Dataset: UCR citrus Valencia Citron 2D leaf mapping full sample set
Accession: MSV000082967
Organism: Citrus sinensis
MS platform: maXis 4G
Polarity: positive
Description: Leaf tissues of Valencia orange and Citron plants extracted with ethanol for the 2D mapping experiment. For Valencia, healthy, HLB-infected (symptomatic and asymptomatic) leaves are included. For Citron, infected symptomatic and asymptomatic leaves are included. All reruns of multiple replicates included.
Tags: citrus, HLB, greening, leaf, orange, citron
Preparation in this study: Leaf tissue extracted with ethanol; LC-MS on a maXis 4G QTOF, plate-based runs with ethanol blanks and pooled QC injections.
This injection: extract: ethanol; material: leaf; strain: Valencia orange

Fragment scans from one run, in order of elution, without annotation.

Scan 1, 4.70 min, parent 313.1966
313.197(100) / 311.187(4) / 171.120(2) / 156.027(1) / 189.072(1) / 219.092(1) / 263.170(1)

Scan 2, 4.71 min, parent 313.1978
313.197(100) / 311.184(3) / 202.101(2) / 207.130(1) / 105.024(1) / 227.137(1) / 262.990(1) / 302.997(1) / 299.050(1) / 153.070(1) / 285.879(1) / 99.075(1) / 299.183(1) / 140.001(1) / 242.921(1) / 289.014(1) / 311.129(1) / 176.089(1) / 197.047(1) / 218.993(1) / 298.175(1) / 287.951(1)

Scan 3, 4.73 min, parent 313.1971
313.198(100) / 202.100(4) / 282.053(3) / 285.045(3) / 300.064(3) / 301.065(3) / 85.058(2) / 180.073(2) / 256.079(2) / 283.041(2) / 299.056(2) / 297.186(2) / 257.100(2) / 273.099(2) / 160.082(2) / 177.053(2) / 252.094(2) / 254.052(2) / 299.189(2) / 159.126(2) / 225.089(2) / 253.996(2)

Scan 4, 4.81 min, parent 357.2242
357.224(100) / 329.066(13) / 355.224(4) / 289.162(4) / 301.071(3) / 300.939(3) / 325.067(3) / 332.193(3) / 329.030(3) / 272.003(3) / 233.070(2) / 271.900(2) / 355.171(2) / 193.050(2) / 317.239(2) / 330.074(2)

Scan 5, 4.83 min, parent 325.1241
325.124(100) / 315.048(16) / 297.019(16) / 176.077(15) / 151.070(13) / 229.142(11) / 323.213(11) / 244.991(10) / 251.086(10) / 299.012(10) / 279.021(9) / 242.998(9) / 307.225(8) / 223.066(8) / 252.975(8) / 255.146(8) / 293.121(5)

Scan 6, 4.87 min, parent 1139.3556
395.109(100) / 767.230(16) / 396.114(14) / 365.061(7) / 768.234(6) / 380.085(3) / 397.118(3) / 366.064(3) / 769.219(1) / 381.089(1) / 395.041(1) / 767.171(1)

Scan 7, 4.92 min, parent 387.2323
387.237(100) / 313.201(14) / 341.174(13) / 207.024(11) / 202.104(11) / 242.212(11) / 327.176(11) / 150.072(10) / 249.145(9) / 385.204(9) / 182.949(7) / 257.041(7) / 373.083(7) / 385.258(7) / 268.079(5) / 325.022(5) / 359.063(4)

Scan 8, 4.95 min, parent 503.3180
503.319(100) / 501.302(13) / 501.151(1) / 500.346(1) / 501.374(1) / 245.098(1) / 501.253(1) / 456.754(1) / 487.082(1) / 263.053(1) / 404.254(1) / 445.284(1) / 433.156(1) / 443.297(1) / 152.082(1) / 291.218(1) / 402.979(1) / 175.136(1) / 313.136(1) / 458.108(1) / 202.093(1) / 309.238(1)

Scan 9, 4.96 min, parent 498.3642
498.365(100) / 115.073(50) / 233.175(43) / 315.048(33) / 175.133(31) / 175.148(31) / 118.096(26) / 145.027(24) / 357.155(23) / 133.100(22) / 233.093(22) / 183.031(21) / 347.281(18) / 391.155(18) / 229.143(16) / 438.162(16) / 307.208(16) / 481.340(16) / 459.086(15) / 127.070(14) / 236.869(14) / 317.922(14)

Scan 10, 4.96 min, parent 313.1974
313.196(100) / 299.050(10) / 198.967(9) / 241.113(8) / 99.080(7) / 311.179(7) / 149.058(6) / 296.898(6) / 203.931(4) / 227.023(4) / 301.875(3)

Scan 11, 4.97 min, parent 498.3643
498.361(100) / 425.309(57) / 175.131(50) / 233.177(46) / 272.081(42) / 260.974(41) / 447.536(41) / 301.098(39) / 87.039(38) / 397.202(38) / 471.249(38) / 97.062(37) / 349.197(37) / 115.071(36) / 164.096(36) / 350.297(36) / 117.092(33) / 206.110(33) / 316.665(33) / 262.888(32) / 217.027(30) / 253.176(30)

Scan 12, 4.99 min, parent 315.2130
315.214(100) / 313.199(39) / 299.035(11) / 273.145(7) / 294.061(7) / 151.080(7) / 136.013(6) / 185.009(6) / 279.193(5) / 282.034(5) / 149.058(5)

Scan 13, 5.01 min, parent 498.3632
498.361(100) / 175.132(47) / 115.072(42) / 117.090(41) / 481.340(22) / 233.178(20) / 267.000(15) / 119.092(14) / 249.167(12) / 464.321(11) / 486.228(11) / 290.188(10) / 380.176(10) / 176.133(9) / 177.143(9) / 238.955(9) / 100.073(9) / 357.098(9) / 160.122(8) / 321.207(8) / 414.144(8) / 473.034(8)

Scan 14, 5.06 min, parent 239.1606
183.098(100) / 239.159(67) / 223.057(14) / 184.095(13) / 225.037(12) / 123.046(11) / 145.063(10) / 165.087(10) / 125.059(10) / 230.986(9) / 227.017(9) / 153.047(8) / 181.122(8) / 212.106(8) / 197.022(8) / 209.152(8) / 234.057(8) / 99.041(8) / 197.044(8) / 193.076(7) / 162.053(7) / 123.114(7)

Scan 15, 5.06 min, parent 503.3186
503.317(100) / 501.309(16) / 149.060(8) / 397.161(7) / 237.003(7) / 275.050(6) / 319.053(5) / 189.007(5) / 447.253(5) / 268.084(5) / 309.027(5) / 277.173(4) / 406.970(4) / 201.014(4) / 371.045(4) / 374.938(4) / 416.042(4) / 501.391(4) / 207.143(4) / 410.729(3)

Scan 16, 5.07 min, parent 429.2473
429.247(100) / 427.240(20) / 215.995(8) / 181.121(7) / 272.895(6) / 370.031(6) / 316.112(6) / 335.158(4) / 389.057(4) / 313.131(4) / 330.090(4)

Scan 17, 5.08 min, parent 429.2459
429.245(100) / 427.270(10) / 321.211(9) / 299.155(7) / 178.996(6) / 368.079(6) / 161.066(6) / 261.118(6) / 356.993(6) / 363.985(6) / 99.982(5) / 268.045(5) / 174.889(5) / 338.985(4) / 355.027(4) / 170.995(4) / 340.229(3) / 193.047(3) / 289.169(3)

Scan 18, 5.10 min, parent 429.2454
429.244(100) / 177.053(11) / 229.990(10) / 311.084(9) / 207.062(8) / 361.139(8) / 369.225(8) / 143.093(7) / 292.123(7) / 408.979(7) / 342.992(6) / 267.886(5) / 427.282(5) / 427.125(4) / 427.313(4)

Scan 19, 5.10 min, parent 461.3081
461.303(100) / 459.296(17) / 381.179(4) / 441.171(4) / 394.464(4) / 311.023(3) / 313.718(3) / 349.171(3) / 109.019(3) / 196.140(3) / 295.967(3) / 345.240(3) / 399.849(3) / 221.122(3) / 250.154(3) / 346.247(3) / 425.027(3) / 459.223(3) / 357.152(3) / 117.997(3) / 176.062(3) / 231.125(2)

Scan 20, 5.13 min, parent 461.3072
461.307(100) / 459.301(7) / 459.230(2) / 118.086(2) / 403.026(2) / 116.000(2) / 211.959(2) / 360.166(1) / 421.824(1) / 315.146(1) / 359.249(1) / 446.204(1) / 337.169(1) / 458.365(1) / 444.160(1)

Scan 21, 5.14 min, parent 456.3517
117.089(100) / 456.351(34) / 440.331(34) / 439.318(30) / 175.128(23) / 233.177(22) / 254.144(20) / 263.056(20) / 257.085(17) / 79.053(14) / 157.122(14) / 454.268(14) / 323.731(14) / 84.081(13) / 273.089(13) / 176.140(12) / 331.115(12) / 145.050(11) / 391.185(10) / 189.134(10) / 323.256(10) / 274.025(9)

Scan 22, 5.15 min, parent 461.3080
461.308(100) / 459.293(10) / 208.156(1) / 347.177(1) / 125.093(1) / 309.136(1) / 415.041(1) / 415.143(1) / 206.115(1) / 342.172(1) / 372.143(1) / 444.238(1) / 255.158(1) / 183.104(1) / 232.023(1) / 459.105(1) / 281.182(1) / 456.013(1) / 420.139(1) / 177.141(1) / 388.926(1) / 422.126(1)

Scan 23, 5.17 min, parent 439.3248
117.089(100) / 233.173(81) / 175.131(50) / 439.330(43) / 349.255(27) / 291.220(21) / 99.079(21) / 308.108(19) / 176.013(17) / 117.074(15) / 193.122(15) / 89.058(14) / 413.132(14) / 232.065(13) / 383.204(13) / 437.010(13) / 180.070(12) / 327.860(12) / 161.009(12) / 177.038(12) / 245.083(12) / 183.113(11)

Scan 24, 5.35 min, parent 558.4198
558.426(100) / 541.389(97) / 117.090(70) / 175.132(67) / 251.187(25) / 350.411(22) / 543.385(20) / 233.125(20) / 291.212(20) / 475.846(18) / 117.065(17) / 86.093(16) / 542.381(16) / 285.067(15) / 288.935(14) / 322.197(13) / 279.137(12) / 291.689(12) / 367.272(12) / 465.337(12) / 484.371(12) / 118.088(11)

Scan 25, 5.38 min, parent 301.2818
240.232(100) / 301.284(28) / 241.239(12) / 145.123(8) / 195.953(8) / 85.086(7) / 167.107(7) / 183.173(7) / 291.166(5) / 160.991(5) / 241.101(4)

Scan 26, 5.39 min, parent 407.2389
407.245(100) / 309.905(14) / 189.083(9) / 285.103(8) / 366.659(8) / 274.103(7) / 97.058(6) / 383.175(6) / 123.045(5) / 149.096(5) / 351.220(5) / 285.225(5)

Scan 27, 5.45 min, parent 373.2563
373.256(100) / 371.237(53) / 223.977(9) / 79.055(8) / 357.087(7) / 177.075(6) / 351.980(6) / 153.046(6) / 286.072(6) / 161.093(6) / 327.082(5) / 345.054(5) / 282.850(4) / 315.052(4) / 139.031(4) / 327.054(4) / 343.073(4) / 286.875(3) / 266.997(3)

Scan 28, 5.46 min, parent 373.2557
373.254(100) / 371.238(80) / 202.105(4) / 370.801(4) / 347.422(4) / 366.765(4) / 284.812(4) / 343.415(4) / 366.651(4) / 370.034(4) / 286.086(3) / 207.011(3) / 315.055(3) / 363.986(3) / 123.113(3) / 171.101(3) / 363.162(3) / 305.024(3) / 314.371(3) / 344.016(3) / 351.281(3) / 357.287(3)

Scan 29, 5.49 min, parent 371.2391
371.240(100) / 369.228(4) / 253.167(2) / 284.699(2) / 338.067(2) / 197.010(2) / 184.118(2) / 81.066(2) / 369.263(2) / 301.222(1) / 287.948(1) / 189.022(1) / 255.133(1) / 143.096(1) / 277.222(1) / 291.930(1) / 367.908(1) / 123.112(1) / 352.101(1) / 101.059(1) / 192.993(1) / 325.034(1)

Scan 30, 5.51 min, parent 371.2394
371.238(100) / 369.190(4) / 105.067(3) / 239.005(3) / 312.942(3) / 123.115(3) / 223.093(2) / 349.959(2) / 351.245(2) / 357.096(2) / 199.008(2) / 284.912(2) / 282.156(1) / 369.441(1)

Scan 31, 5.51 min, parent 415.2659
415.265(100) / 413.258(13) / 381.239(11) / 230.139(9) / 312.995(9) / 139.073(8) / 193.134(8) / 233.933(8) / 365.161(7) / 253.182(7) / 313.136(6) / 390.423(6) / 255.089(5) / 413.344(5) / 399.084(4) / 207.016(4)

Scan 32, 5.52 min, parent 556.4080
117.094(100) / 556.407(99) / 175.128(59) / 115.076(56) / 234.178(49) / 540.427(48) / 444.973(44) / 519.392(39) / 288.920(37) / 363.028(35) / 496.201(35) / 309.041(34) / 554.358(34) / 233.142(32) / 465.065(32) / 535.028(32) / 208.058(31) / 292.224(31) / 449.989(31) / 490.827(30) / 538.284(30) / 302.956(28)

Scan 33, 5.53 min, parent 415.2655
415.266(100) / 413.251(19) / 275.980(5) / 413.395(3) / 173.070(3) / 255.151(3) / 370.067(3) / 333.155(2)

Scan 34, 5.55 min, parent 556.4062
556.402(100) / 233.175(36) / 175.132(35) / 117.090(34) / 425.031(33) / 371.238(28) / 173.121(24) / 522.371(22) / 494.939(21) / 394.207(21) / 289.183(20) / 508.684(19) / 138.058(18) / 280.998(18) / 255.193(18) / 289.204(18) / 346.231(18) / 354.105(18) / 450.153(17) / 485.017(17) / 370.981(15) / 135.089(15)

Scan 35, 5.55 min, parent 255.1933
255.192(100) / 144.984(10) / 231.933(9) / 176.019(8) / 189.055(7) / 215.108(7) / 98.973(7)

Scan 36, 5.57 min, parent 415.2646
415.262(100) / 229.801(13) / 224.989(12) / 158.925(11) / 324.137(11) / 413.256(10) / 356.004(9) / 377.142(9) / 247.114(7) / 270.162(7) / 389.121(7) / 413.236(7) / 372.117(7) / 193.118(6) / 382.243(5)

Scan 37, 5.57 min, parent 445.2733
445.271(100) / 391.003(25) / 415.158(20) / 160.128(14) / 149.012(13) / 123.079(13) / 173.993(12) / 443.279(11) / 177.053(10) / 442.996(8) / 301.178(7) / 349.116(7) / 393.073(6) / 441.772(6) / 435.215(6) / 305.927(5)

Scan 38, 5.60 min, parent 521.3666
115.073(100) / 498.493(26) / 518.332(22) / 507.496(21) / 117.089(15) / 231.152(12) / 519.338(10) / 173.118(10) / 101.095(8) / 159.134(7) / 87.078(7) / 215.165(5) / 518.264(5) / 448.126(5) / 174.074(4) / 489.114(4) / 97.062(4) / 498.997(4) / 299.058(4) / 430.088(4) / 507.966(4) / 115.965(4)

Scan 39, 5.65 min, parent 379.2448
379.245(100) / 366.083(8) / 209.071(7) / 261.104(6) / 308.098(6) / 193.139(6) / 215.104(6) / 298.085(5) / 359.223(5) / 259.863(4) / 377.224(3) / 173.121(3) / 190.133(3)

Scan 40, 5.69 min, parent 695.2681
323.145(100) / 324.156(18) / 395.110(15) / 365.063(10) / 323.192(6) / 272.861(4) / 380.087(4) / 324.098(4) / 396.119(4) / 427.712(4) / 454.168(3) / 366.086(3) / 473.180(3) / 349.112(3) / 334.208(3) / 419.060(2) / 531.188(2) / 315.198(2) / 397.094(2) / 142.021(2) / 322.213(2) / 325.152(2)

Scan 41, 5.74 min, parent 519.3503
519.349(100) / 517.333(11) / 499.187(3) / 517.221(3) / 310.105(3) / 81.067(2) / 253.087(2) / 429.281(2) / 358.129(2) / 307.171(2) / 273.159(2) / 428.067(2) / 212.063(2) / 285.139(2) / 316.935(2) / 504.934(1) / 287.009(1) / 335.122(1) / 432.973(1) / 423.204(1) / 487.333(1) / 517.159(1)

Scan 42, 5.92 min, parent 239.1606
239.160(100) / 230.253(12) / 149.061(12) / 167.107(8) / 146.993(8) / 233.113(6) / 188.093(6) / 97.987(6) / 153.915(6) / 113.091(6) / 217.102(6) / 139.986(6) / 178.101(5) / 231.254(5) / 176.964(5) / 193.118(5) / 206.992(5) / 172.041(5) / 143.091(4) / 149.089(4) / 221.044(4) / 192.910(4)

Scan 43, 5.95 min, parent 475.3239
475.322(100) / 463.092(9) / 444.165(7) / 185.046(6) / 299.116(6) / 265.130(6) / 209.091(5) / 449.048(5) / 119.082(4) / 249.112(4) / 314.864(4) / 413.205(4) / 435.112(4) / 136.987(4) / 230.128(4) / 456.039(4) / 387.115(4) / 160.112(3) / 211.121(3) / 362.813(3) / 241.192(3) / 473.305(3)

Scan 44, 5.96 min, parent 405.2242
405.221(100) / 117.090(17) / 285.195(10) / 357.061(10) / 175.132(9) / 323.140(9) / 287.030(9) / 373.904(8) / 388.105(8) / 123.113(7) / 124.033(7) / 233.179(7) / 349.220(7) / 317.023(7) / 371.178(7) / 165.070(7) / 237.142(7) / 367.135(7) / 285.902(6) / 216.117(5) / 284.883(5) / 255.929(5)

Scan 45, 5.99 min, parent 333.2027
333.203(100) / 323.150(8) / 331.206(8) / 297.359(6) / 255.118(6) / 326.161(5) / 302.934(4) / 182.918(4) / 145.020(4) / 303.775(4) / 320.110(4) / 237.074(4) / 315.076(4) / 223.162(4) / 316.168(4) / 134.062(3) / 321.139(3) / 179.070(3) / 203.145(3) / 221.109(3) / 245.117(3) / 269.120(3)

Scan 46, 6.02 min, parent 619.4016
619.402(100) / 617.378(25) / 617.419(14) / 240.162(7) / 385.250(6) / 88.992(6) / 503.993(6) / 499.195(5) / 590.976(5) / 82.031(5) / 401.653(5) / 473.327(5) / 572.444(5) / 333.240(5) / 617.313(4) / 359.072(4) / 245.930(4) / 135.116(3) / 413.240(3) / 379.039(3) / 456.905(3) / 472.052(3)

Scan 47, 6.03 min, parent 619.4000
619.403(100) / 617.387(16) / 616.457(5) / 241.942(4) / 599.432(3) / 453.068(3) / 558.077(3) / 251.076(3) / 117.092(3) / 427.288(2) / 547.041(2) / 417.019(2) / 477.006(2) / 330.195(2) / 501.951(2) / 608.926(2) / 223.030(2) / 417.116(2) / 516.178(2) / 333.228(2) / 233.067(2) / 319.998(2)

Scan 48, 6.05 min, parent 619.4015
619.402(100) / 617.386(15) / 448.082(2) / 617.525(2) / 536.977(2) / 123.117(2) / 329.211(2) / 356.984(2) / 414.975(2) / 536.226(2) / 399.468(2) / 418.123(2) / 175.111(2) / 96.044(1) / 190.908(1) / 371.234(1) / 417.226(1) / 481.103(1) / 483.137(1) / 586.301(1) / 243.940(1) / 461.110(1)

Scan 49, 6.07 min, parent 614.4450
175.130(100) / 117.089(60) / 233.172(45) / 101.059(24) / 176.138(21) / 614.446(21) / 393.137(20) / 465.480(20) / 600.436(19) / 466.193(18) / 495.034(17) / 407.271(16) / 490.592(15) / 171.086(15) / 317.167(15) / 432.024(15) / 545.190(15) / 201.123(12) / 246.894(12) / 508.790(12) / 401.098(12) / 299.940(11)

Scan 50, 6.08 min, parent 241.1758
81.029(100) / 153.085(36) / 142.060(13) / 241.173(13) / 90.977(11) / 139.073(11) / 183.138(11) / 161.961(10) / 178.091(10) / 176.971(10) / 82.034(9) / 163.069(8) / 163.110(8) / 135.118(8) / 97.061(8) / 178.060(8) / 239.179(8) / 236.031(8) / 201.947(7) / 167.105(7) / 98.000(6) / 195.177(6)

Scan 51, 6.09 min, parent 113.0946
113.095(100) / 95.085(48) / 93.067(6)

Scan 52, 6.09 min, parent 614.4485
115.075(100) / 175.133(92) / 614.442(54) / 159.140(46) / 117.088(43) / 160.001(39) / 292.223(38) / 403.056(38) / 557.996(38) / 522.966(37) / 367.147(36) / 500.041(36) / 529.197(36) / 423.150(32) / 331.138(31) / 101.058(30) / 530.172(30) / 158.930(29) / 260.004(29) / 271.149(29) / 138.060(27) / 149.099(26)

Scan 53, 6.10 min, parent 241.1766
81.029(100) / 153.089(19) / 183.135(16) / 142.058(16) / 241.178(12) / 139.072(10) / 110.070(6) / 156.048(5) / 205.024(4) / 190.910(3) / 219.006(3) / 157.023(3) / 216.068(2) / 140.069(2) / 197.096(2) / 202.105(2) / 207.056(2) / 224.106(2) / 171.996(2) / 201.044(2) / 201.147(2) / 123.073(2)

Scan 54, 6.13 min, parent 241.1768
81.030(100) / 153.090(57) / 183.131(35) / 142.059(24) / 139.073(20) / 109.062(16) / 206.118(9) / 211.129(9) / 162.042(9) / 97.989(8) / 106.038(8) / 99.041(6) / 217.072(6) / 187.144(5)

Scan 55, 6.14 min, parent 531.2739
119.084(100) / 133.062(25) / 310.233(18) / 263.126(18) / 120.089(16) / 118.084(11) / 531.277(10) / 129.053(9) / 135.084(9) / 111.041(7) / 261.111(7) / 91.052(6) / 397.206(6) / 107.084(5) / 217.124(5) / 335.157(4) / 434.700(4) / 187.110(4) / 455.145(4) / 104.063(4) / 119.034(4) / 121.095(4)

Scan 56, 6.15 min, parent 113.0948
113.095(100) / 95.084(50) / 93.066(4)

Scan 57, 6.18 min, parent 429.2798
429.279(100) / 225.145(24) / 81.030(17) / 139.073(13) / 119.083(11) / 126.024(10) / 427.263(10) / 107.083(7) / 137.057(7) / 115.053(6) / 167.102(6) / 415.215(6) / 409.131(5) / 99.043(5) / 135.078(5) / 175.023(5) / 226.155(5) / 345.806(5) / 316.148(4) / 93.030(4) / 105.034(4) / 129.052(4)

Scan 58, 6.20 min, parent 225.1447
81.029(100) / 126.029(66) / 137.057(45) / 93.028(28) / 139.068(18) / 180.090(12) / 78.040(10) / 82.032(8) / 209.945(8) / 167.123(8) / 169.125(8) / 93.066(7) / 131.963(7) / 94.040(7) / 112.993(7) / 181.091(7) / 138.054(6) / 148.120(6) / 183.083(6) / 112.012(6) / 127.033(6) / 167.104(6)

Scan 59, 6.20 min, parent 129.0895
129.089(100) / 97.063(48) / 111.080(17) / 87.078(7) / 111.034(6)

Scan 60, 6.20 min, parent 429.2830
429.282(100) / 225.143(35) / 126.027(22) / 81.031(13) / 167.103(12) / 139.076(8) / 226.148(8) / 427.262(8) / 295.016(6) / 303.020(6) / 381.120(5) / 139.058(5) / 179.987(5) / 405.141(4) / 248.038(4) / 403.138(4) / 119.084(4) / 357.089(4) / 127.021(4) / 147.061(4) / 195.100(4) / 111.082(4)

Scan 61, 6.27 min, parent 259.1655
259.166(100) / 169.051(14) / 149.093(11) / 249.016(11) / 207.101(10) / 194.964(10) / 229.100(10) / 185.163(9) / 203.955(9) / 243.207(9) / 85.063(8) / 246.978(8) / 169.126(8) / 237.894(8) / 256.092(8) / 253.082(7) / 117.993(7) / 211.987(6) / 119.080(6) / 189.000(6) / 183.044(5) / 157.064(5)

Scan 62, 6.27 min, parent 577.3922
577.389(100) / 575.386(14) / 393.862(5) / 431.322(5) / 485.148(5) / 115.071(4) / 372.659(4) / 575.337(4) / 411.996(3) / 301.035(3) / 574.432(3) / 229.008(3) / 351.213(2) / 278.982(2) / 180.110(2) / 318.076(2) / 382.055(2) / 464.937(2) / 564.915(2) / 325.037(2)

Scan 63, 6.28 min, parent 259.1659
259.166(100) / 165.083(13) / 177.004(13) / 224.993(12) / 146.039(12) / 201.161(11) / 157.070(10) / 244.243(10) / 257.135(10) / 118.000(9) / 245.085(9) / 128.984(8) / 131.044(8) / 148.058(8) / 224.026(8) / 119.089(7) / 135.079(7) / 136.917(7) / 257.168(7) / 144.976(6) / 171.018(6) / 205.122(6)
